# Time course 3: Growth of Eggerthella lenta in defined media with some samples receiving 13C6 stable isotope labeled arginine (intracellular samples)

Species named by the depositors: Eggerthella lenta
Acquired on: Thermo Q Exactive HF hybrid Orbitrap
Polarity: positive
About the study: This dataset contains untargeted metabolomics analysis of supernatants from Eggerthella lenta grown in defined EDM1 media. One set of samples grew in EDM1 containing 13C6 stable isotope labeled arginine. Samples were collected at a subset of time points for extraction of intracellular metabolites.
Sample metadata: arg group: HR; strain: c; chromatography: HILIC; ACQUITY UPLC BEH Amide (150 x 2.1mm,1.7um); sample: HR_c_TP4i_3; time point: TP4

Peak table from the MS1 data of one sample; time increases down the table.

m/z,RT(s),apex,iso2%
160.9495,125,1.1e5,-
198.1961,125,8.1e4,-
314.3059,125,6.0e4,-
106.0500,125,5.2e4,-
103.1312,125,4.2e4,-
73.0649,126,6.6e4,-
214.0482,126,5.6e4,-
214.0639,126,1.3e5,-
343.2120,126,4.1e4,-
114.9353,126,4.0e4,-
142.0040,127,1.6e5,-
302.2695,127,1.6e5,-
208.1700,127,5.3e4,-
74.0939,128,1.5e5,-
564.3600,128,4.7e4,-
314.0147,128,3.9e4,-
109.5155,128,3.7e4,-
145.0974,129,3.1e5,-
96.9611,129,1.7e5,-
131.1626,129,7.8e4,-
183.0019,129,6.3e4,-
134.0813,129,5.3e4,-
118.0673,129,5.0e4,-
400.3426,129,4.9e4,-
144.9925,129,4.6e4,-
197.0017,129,4.5e4,-
309.8955,129,4.8e4,-
84.0446,129,4.5e4,-
74.0602,130,2.4e5,-
158.1655,130,1.1e5,-
197.1680,130,8.0e4,-
89.5069,131,1.7e5,-
144.9756,131,1.1e5,-
449.8146,131,5.6e4,-
432.8231,131,4.6e4,-
303.9047,132,1.1e5,-
141.9481,132,8.1e4,-
196.1520,132,7.4e4,-
141.9996,132,7.1e4,-
190.1231,132,4.7e4,-
338.3422,132,4.3e4,-
214.2107,132,4.1e4,-
98.0137,132,3.9e4,-
161.9735,132,3.8e4,-
99.9694,132,6.6e4,-
223.0545,132,5.0e4,-
215.1049,133,1.0e5,-
146.9874,133,5.3e4,-
246.2429,133,5.1e4,-
214.1329,133,4.1e4,-
152.1071,133,3.9e4,-
74.0852,133,6.3e4,-
168.9198,133,4.3e4,-
536.7280,133,3.9e4,-
137.9986,133,3.9e4,-
124.0759,134,7.8e4,-
345.0366,134,4.8e4,-
206.0668,134,3.7e4,-
214.1123,135,2.7e5,-
316.3213,135,1.9e5,-
77.9989,135,5.1e4,-
182.0220,135,4.1e4,-
154.1229,135,4.1e4,-
304.9023,135,4.0e4,-
438.3790,136,4.2e4,-
115.9643,136,1.2e5,-
214.0450,136,5.6e4,-
143.1180,136,4.3e4,-
221.2022,136,4.0e4,-
214.1478,137,3.0e5,-
141.9897,137,8.2e4,-
183.0309,137,7.2e4,-
244.8671,137,7.1e4,-
106.0500,137,4.8e4,-
99.9481,137,4.7e4,-
104.9591,137,4.2e4,-
214.0514,137,8.6e4,-
233.1219,137,6.8e4,-
187.0169,137,5.2e4,-
222.1853,137,5.1e4,-
184.2063,137,4.2e4,-
142.0040,138,1.5e5,-
183.9845,138,7.8e4,-
133.9270,138,6.7e4,-
214.0306,139,2.9e5,-
299.3061,139,7.9e4,-
237.2326,139,5.4e4,-
97.9651,139,5.3e4,-
482.4053,139,3.6e4,-
430.3896,139,1.7e5,-
196.1531,139,7.3e4,-
127.0980,139,5.9e4,-
177.9801,139,5.9e4,-
119.9753,139,3.9e4,-
196.1175,140,5.9e4,-
432.8231,140,5.0e4,-
407.8235,140,4.9e4,-
184.1337,140,4.9e4,-
176.1438,140,4.8e4,-
98.0137,140,4.2e4,-
404.3014,140,3.7e4,-
196.1593,140,2.2e5,-
274.2744,140,2.1e5,-
353.9112,140,2.0e5,-
197.1677,140,1.1e5,-
187.9812,140,7.4e4,-
464.7233,140,5.0e4,-
179.0644,140,3.8e4,-
336.3115,140,3.8e4,-
198.1770,141,2.8e5,-
196.1615,141,2.0e5,-
182.9778,141,2.0e5,-
313.3216,141,1.9e5,-
214.0639,141,1.3e5,-
214.0569,141,1.1e5,-
196.2060,141,1.1e5,-
312.8845,141,1.0e5,-
140.9669,141,6.9e4,-
194.1181,141,6.2e4,-
213.9755,141,4.1e4,-
146.0272,141,3.7e4,-
182.1906,142,2.0e5,-
139.9983,142,1.2e5,-
358.3684,142,1.1e5,-
113.0347,142,6.8e4,-
449.8147,142,5.2e4,-
273.2535,142,5.0e4,-
153.1387,142,4.2e4,-
155.1181,142,3.9e4,-
209.9460,142,6.1e4,-
99.0918,142,4.0e4,-
431.8243,143,6.2e4,-
212.1186,143,5.1e4,-
248.8630,143,4.8e4,-
214.0336,143,3.0e5,-
435.8201,143,5.9e4,-
233.1220,143,5.9e4,-
228.2326,143,5.1e4,-
214.1263,144,7.3e4,-
217.0981,144,6.8e4,-
355.8768,144,5.0e4,-
402.3583,144,5.3e5,-
214.1090,144,3.5e5,-
214.0673,144,2.4e5,-
316.2121,144,2.0e5,-
196.1879,144,8.4e4,-
183.0006,144,8.0e4,-
405.8245,144,6.5e4,-
140.9669,144,6.3e4,-
181.1701,144,5.0e4,-
394.3529,144,4.7e4,-
99.0138,145,9.2e4,-
151.0967,145,4.8e4,-
142.9914,146,3.1e5,-
138.0916,146,3.0e5,-
214.1503,146,2.0e5,-
197.1686,146,1.0e5,-
155.1545,146,5.8e4,-
330.3371,146,1.8e5,-
270.3162,146,9.7e4,-
214.9777,146,8.2e4,-
219.0484,146,5.2e4,-
227.2197,146,3.9e4,-
214.1459,147,2.9e5,-
214.0453,147,4.6e4,-
198.1740,147,6.8e4,-
272.2951,149,5.0e5,-
99.0135,149,5.4e4,-
494.8127,149,4.9e4,-
214.2049,149,4.5e4,-
143.1181,149,3.9e4,-
285.2904,149,2.3e5,-
197.1682,149,1.1e5,-
184.2063,149,9.1e4,-
198.1959,149,7.7e4,-
228.0084,149,4.8e4,-
394.3529,149,4.5e4,-
212.2014,149,4.3e4,-
271.2748,150,2.3e5,-
214.1190,150,1.1e5,-
99.9690,150,6.4e4,-
366.7986,150,5.7e4,-
98.0138,150,4.6e4,-
343.2122,150,4.6e4,-
206.0669,150,4.0e4,-
156.1386,150,3.7e4,-
213.9735,150,3.7e4,-
316.3214,150,4.0e5,-
214.0309,150,2.8e5,-
214.1498,150,2.4e5,-
111.0204,150,2.3e5,-
87.0042,150,6.8e4,-
159.1494,150,3.6e4,-
246.2430,151,9.7e4,-
196.1836,151,8.7e4,-
302.2694,151,5.0e4,-
357.8240,151,4.4e4,-
200.0749,151,3.9e4,-
214.0706,152,3.1e5,-
214.0605,152,8.7e4,-
141.9712,152,4.3e4,-
214.0356,152,2.3e5,-
215.1055,152,9.5e4,-
314.0144,152,3.8e4,-
119.9753,152,3.7e4,-
98.5140,152,3.6e4,-
99.9692,153,5.3e4,-
228.2683,153,4.4e4,-
272.9031,153,3.8e4,-
176.1439,153,3.7e4,-
302.3056,154,5.7e4,-
231.1299,154,5.4e4,-
99.0139,154,6.4e4,-
126.0916,154,4.8e4,-
196.1616,155,2.0e5,-
84.0446,155,4.8e4,-
404.8168,155,4.7e4,-
272.2952,156,4.7e5,-
385.3796,156,1.8e5,-
538.7236,156,9.5e4,-
155.1181,156,4.4e4,-
432.8230,156,3.8e4,-
181.1702,156,3.8e4,-
187.0169,156,3.7e4,-
248.8631,156,3.7e4,-
301.2854,156,3.9e5,-
214.1472,156,3.1e5,-
196.1804,156,2.2e5,-
213.2084,156,8.5e4,-
140.9668,156,8.2e4,-
198.1961,156,8.0e4,-
212.1187,156,7.4e4,-
99.9692,156,5.0e4,-
304.9025,156,4.2e4,-
438.3796,156,3.9e4,-
183.9853,157,1.0e5,-
214.1261,157,8.6e4,-
127.0980,157,4.4e4,-
196.2203,158,7.9e4,-
208.1699,158,5.3e4,-
494.8121,158,5.2e4,-
74.1081,158,5.1e4,-
214.0533,158,5.1e4,-
126.1280,158,1.5e5,-
200.0744,159,4.1e4,-
233.1221,159,6.5e4,-
348.3114,159,6.1e4,-
110.5219,159,5.3e4,-
214.1307,160,9.3e4,-
218.0912,160,4.1e4,-
214.1091,161,3.5e5,-
139.9989,161,1.2e5,-
196.1539,161,9.7e4,-
273.2538,161,4.5e4,-
201.9916,161,2.6e5,-
160.9647,161,2.5e5,-
224.2009,161,2.2e5,-
198.1959,161,8.3e4,-
152.1072,161,5.2e4,-
178.9750,161,4.6e4,-
198.1770,162,2.8e5,-
214.0673,162,2.7e5,-
89.5069,162,1.6e5,-
184.9895,162,1.2e5,-
116.1435,162,1.0e5,-
196.1881,162,6.6e4,-
277.8605,162,6.3e4,-
327.3373,162,5.9e4,-
268.1399,162,4.3e4,-
165.1390,162,4.0e4,-
156.1386,162,3.8e4,-
179.0643,162,3.8e4,-
274.2744,162,2.1e5,-
438.8350,162,1.5e5,-
215.1050,162,1.0e5,-
292.9046,162,8.8e4,-
440.8355,162,6.3e4,-
99.9693,162,5.4e4,-
335.9316,162,5.3e4,-
103.1313,162,4.5e4,-
423.2756,162,4.5e4,-
318.2639,162,4.1e4,-
97.9728,162,4.1e4,-
119.9753,162,3.9e4,-
60.0447,163,5.0e5,-
333.9313,163,9.0e4,-
198.1743,163,7.8e4,-
190.0897,163,5.7e4,-
214.1157,164,2.0e5,-
182.1906,164,1.5e5,-
214.0603,164,1.3e5,-
157.1703,164,9.1e4,-
357.3480,164,2.2e5,-
115.9643,164,1.0e5,-
200.2372,164,1.0e5,-
233.1221,164,5.3e4,-
80.0496,164,3.9e4,-
114.1279,165,1.9e5,-
144.9750,165,8.1e4,-
99.0138,165,7.0e4,-
111.0555,165,5.1e4,-
223.0545,165,5.1e4,-
337.1215,165,4.5e4,-
99.0918,165,4.1e4,-
196.1837,165,9.9e4,-
182.9694,165,5.5e4,-
183.0047,165,4.6e4,-
213.9744,165,4.5e4,-
272.1858,165,4.3e4,-
196.1561,166,1.2e5,-
212.2120,166,3.7e4,-
152.1072,166,4.0e4,-
214.9775,167,9.6e4,-
213.2077,167,8.1e4,-
215.1043,168,9.7e4,-
141.9998,168,5.1e4,-
146.9874,168,4.0e4,-
77.0390,169,5.5e5,-
214.0480,169,5.8e4,-
99.9691,169,5.7e4,-
434.8219,169,4.5e4,-
258.8860,169,4.1e4,-
90.0915,169,3.8e4,-
197.1684,169,1.0e5,-
407.8240,169,3.9e4,-
309.8956,169,3.7e4,-
526.4323,169,3.7e4,-
146.1178,170,6.4e4,-
214.1331,170,5.4e4,-
140.9668,170,4.9e4,-
302.2694,170,3.7e4,-
299.3062,171,2.8e5,-
340.2601,171,1.0e5,-
230.2478,171,9.9e4,-
144.9756,171,7.1e4,-
228.2323,171,6.6e4,-
214.2045,171,4.8e4,-
198.1344,171,4.1e4,-
343.2121,171,3.8e4,-
196.1616,171,2.2e5,-
234.1154,171,6.7e4,-
214.1291,171,6.5e4,-
193.1057,171,5.2e4,-
88.9685,171,3.7e4,-
464.7233,172,5.1e4,-
400.8225,172,4.8e4,-
99.9693,172,5.3e4,-
214.1447,173,2.6e5,-
214.0570,173,9.2e4,-
144.9769,173,5.5e4,-
77.0390,174,5.8e5,-
141.9528,174,1.7e5,-
218.2121,174,1.3e5,-
96.9610,174,9.7e4,-
136.1124,174,9.1e4,-
99.0137,174,5.8e4,-
214.2109,174,3.7e4,-
206.0669,174,3.7e4,-
115.9643,174,9.2e4,-
231.1303,175,6.3e4,-
214.1229,175,9.7e4,-
246.2429,175,5.9e4,-
214.0501,176,5.0e4,-
215.0354,177,4.1e4,-
184.5399,177,3.7e4,-
99.0138,177,5.5e4,-
237.2325,178,4.5e4,-
103.1312,178,4.1e4,-
156.1385,178,4.8e4,-
98.0966,179,4.2e5,-
183.9852,179,1.3e5,-
218.1538,179,6.6e4,-
140.9667,179,6.0e4,-
220.1704,179,5.9e4,-
313.9293,179,5.1e4,-
181.0151,179,5.0e4,-
227.2198,179,4.7e4,-
165.1138,179,4.3e4,-
214.0706,179,2.9e5,-
214.1498,179,2.3e5,-
182.9978,179,8.0e4,-
182.9691,179,6.4e4,-
177.9801,179,4.5e4,-
309.8954,179,4.0e4,-
141.1024,179,3.7e4,-
196.1871,180,7.3e4,-
155.1181,180,3.9e4,-
182.9778,181,1.6e5,-
144.9889,181,9.6e4,-
214.9773,181,9.1e4,-
217.0981,181,6.0e4,-
271.2747,181,5.0e5,-
196.2218,181,6.7e4,-
183.0012,181,5.9e4,-
111.0555,181,4.2e4,-
258.8861,181,4.0e4,-
146.0273,181,4.0e4,-
146.1178,182,5.0e4,-
106.0501,182,4.9e4,-
218.0912,182,4.8e4,-
